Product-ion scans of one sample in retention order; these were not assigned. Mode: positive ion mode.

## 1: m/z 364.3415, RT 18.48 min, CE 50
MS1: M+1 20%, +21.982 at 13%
'66.0562': 82 / '74.7760': 74 / '76.7635': 72 / '111.3087': 99 / '184.2610': 78 / '342.4814': 100

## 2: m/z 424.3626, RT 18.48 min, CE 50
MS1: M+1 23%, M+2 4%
'69.0168': 100 / '89.0597': 94 / '150.8453': 94 / '284.8703': 99 / '389.1911': 93

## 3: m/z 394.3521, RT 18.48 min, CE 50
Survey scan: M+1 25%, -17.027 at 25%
'51.9020': 100 / '78.0163': 89 / '117.0044': 94 / '134.0956': 92

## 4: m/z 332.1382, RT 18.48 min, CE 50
'58.0650': 38 / '91.0541': 100 / '240.2683': 26

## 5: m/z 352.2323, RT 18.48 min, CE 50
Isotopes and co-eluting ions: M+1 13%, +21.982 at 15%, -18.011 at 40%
'95.9165': 75 / '118.1778': 100 / '231.2225': 79

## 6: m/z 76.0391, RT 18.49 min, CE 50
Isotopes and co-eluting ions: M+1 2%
'60.1487': 37 / '68.8201': 36 / '76.0393': 100

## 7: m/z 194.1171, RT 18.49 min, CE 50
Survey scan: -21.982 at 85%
'58.0647': 38 / '107.0493': 34 / '135.0439': 100 / '159.8172': 23 / '194.1170': 77

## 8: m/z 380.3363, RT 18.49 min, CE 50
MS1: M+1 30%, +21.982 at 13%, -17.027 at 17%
'53.4924': 79 / '55.6786': 83 / '87.0992': 85 / '117.5320': 86 / '154.8811': 88 / '162.7182': 91 / '174.9596': 100

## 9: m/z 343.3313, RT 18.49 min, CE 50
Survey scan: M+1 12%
'66.0681': 92 / '74.7605': 87 / '80.3609': 93 / '232.4376': 98 / '265.8994': 100

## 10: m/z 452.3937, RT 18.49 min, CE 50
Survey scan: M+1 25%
'53.6643': 100 / '61.3103': 93 / '88.6586': 83 / '99.4919': 90

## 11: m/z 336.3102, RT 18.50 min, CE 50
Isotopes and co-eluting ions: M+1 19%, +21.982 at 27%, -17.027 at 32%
'50.0404': 91 / '62.8980': 85 / '71.1055': 100 / '171.7934': 95

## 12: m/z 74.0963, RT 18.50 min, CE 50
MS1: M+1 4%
'46.0650': 11 / '74.0963': 100

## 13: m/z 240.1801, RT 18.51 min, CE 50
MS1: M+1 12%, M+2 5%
'51.5156': 83 / '80.2034': 91 / '96.9547': 82 / '111.8283': 100 / '191.2068': 81

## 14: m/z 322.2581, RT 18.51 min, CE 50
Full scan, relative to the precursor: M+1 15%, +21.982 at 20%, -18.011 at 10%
'52.7053': 97 / '110.9281': 76 / '124.0237': 100 / '160.7284': 78

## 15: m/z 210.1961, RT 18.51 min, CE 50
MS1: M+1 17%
'62.5653': 81 / '125.0660': 81 / '163.3008': 100

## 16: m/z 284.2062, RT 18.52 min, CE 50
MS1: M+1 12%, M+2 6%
'71.9544': 92 / '77.0927': 81 / '92.0511': 100 / '177.9716': 82

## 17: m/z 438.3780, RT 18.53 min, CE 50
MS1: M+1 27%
'69.9188': 51 / '89.0598': 100 / '99.0010': 46 / '172.1617': 55

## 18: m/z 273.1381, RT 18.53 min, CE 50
'93.8878': 67 / '162.0039': 68 / '167.0740': 94 / '180.0799': 100 / '207.2578': 58

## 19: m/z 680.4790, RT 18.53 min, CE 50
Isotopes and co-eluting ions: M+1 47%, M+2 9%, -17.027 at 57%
'181.3563': 100 / '186.4511': 91 / '195.1276': 85

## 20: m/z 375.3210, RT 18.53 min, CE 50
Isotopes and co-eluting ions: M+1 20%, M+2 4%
'78.0410': 97 / '110.9858': 94 / '119.9073': 92 / '162.2072': 94 / '205.8096': 93 / '342.3883': 100

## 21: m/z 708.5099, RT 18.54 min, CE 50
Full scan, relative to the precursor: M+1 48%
'105.9709': 7 / '251.0464': 15 / '277.8757': 8 / '283.1521': 8 / '327.0777': 83 / '383.1414': 58 / '439.2035': 64 / '495.2648': 100 / '501.9021': 8 / '551.3276': 80 / '607.3878': 37

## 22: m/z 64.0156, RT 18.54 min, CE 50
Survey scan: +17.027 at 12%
'42.2095': 71 / '43.1756': 75 / '44.6236': 79 / '44.8145': 72 / '45.0560': 88 / '45.4398': 70 / '45.4744': 70 / '45.6931': 75 / '47.0435': 58 / '47.2636': 72 / '47.3655': 70 / '50.9233': 81 / '52.4877': 75 / '53.0047': 85 / '53.7659': 69 / '54.0630': 100 / '54.9761': 84 / '55.3361': 84 / '57.4882': 71 / '61.4141': 77 / '61.9955': 75

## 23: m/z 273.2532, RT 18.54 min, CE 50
'73.8794': 50 / '167.0733': 83 / '180.0809': 100 / '238.8141': 46

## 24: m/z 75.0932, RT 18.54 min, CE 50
'46.0648': 78 / '46.7574': 35 / '47.0684': 100 / '48.4548': 36 / '59.9031': 36

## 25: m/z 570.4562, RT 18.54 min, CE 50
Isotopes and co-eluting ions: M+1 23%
'87.0029': 69 / '89.0596': 100 / '217.8451': 72 / '239.1161': 65 / '351.3991': 73 / '366.7282': 76

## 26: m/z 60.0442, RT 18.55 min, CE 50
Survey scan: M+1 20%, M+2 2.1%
'42.0337': 1 / '43.0177': 38 / '60.0443': 100

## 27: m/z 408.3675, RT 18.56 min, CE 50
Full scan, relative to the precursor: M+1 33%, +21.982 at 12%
'55.3087': 90 / '66.7989': 83 / '97.5765': 81 / '98.2099': 85 / '148.6364': 98 / '158.2633': 89 / '241.0902': 100 / '241.3787': 98 / '264.1091': 83 / '290.2910': 88

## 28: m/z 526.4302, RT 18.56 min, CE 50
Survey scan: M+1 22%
'89.0598': 100 / '96.0044': 54 / '198.3242': 48

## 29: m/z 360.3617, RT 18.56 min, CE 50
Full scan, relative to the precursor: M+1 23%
'58.0649': 31 / '72.9597': 26 / '91.0542': 100 / '120.9517': 25 / '187.8543': 27 / '360.3646': 55

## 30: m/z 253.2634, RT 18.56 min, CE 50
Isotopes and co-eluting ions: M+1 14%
'62.6510': 20 / '168.6507': 17 / '253.2620': 100

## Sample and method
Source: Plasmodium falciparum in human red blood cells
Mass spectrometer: Thermo Orbitrap Exploris 240
Sample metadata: treatment: vehicle (DMSO); strain: PfD7-GFP; material: red blood cells; time: 12 h; health: infected; chromatography: HILIC; Atlantis Premier BEH Z-HILIC (100 x 2.1mm, 1.7um)
Dataset: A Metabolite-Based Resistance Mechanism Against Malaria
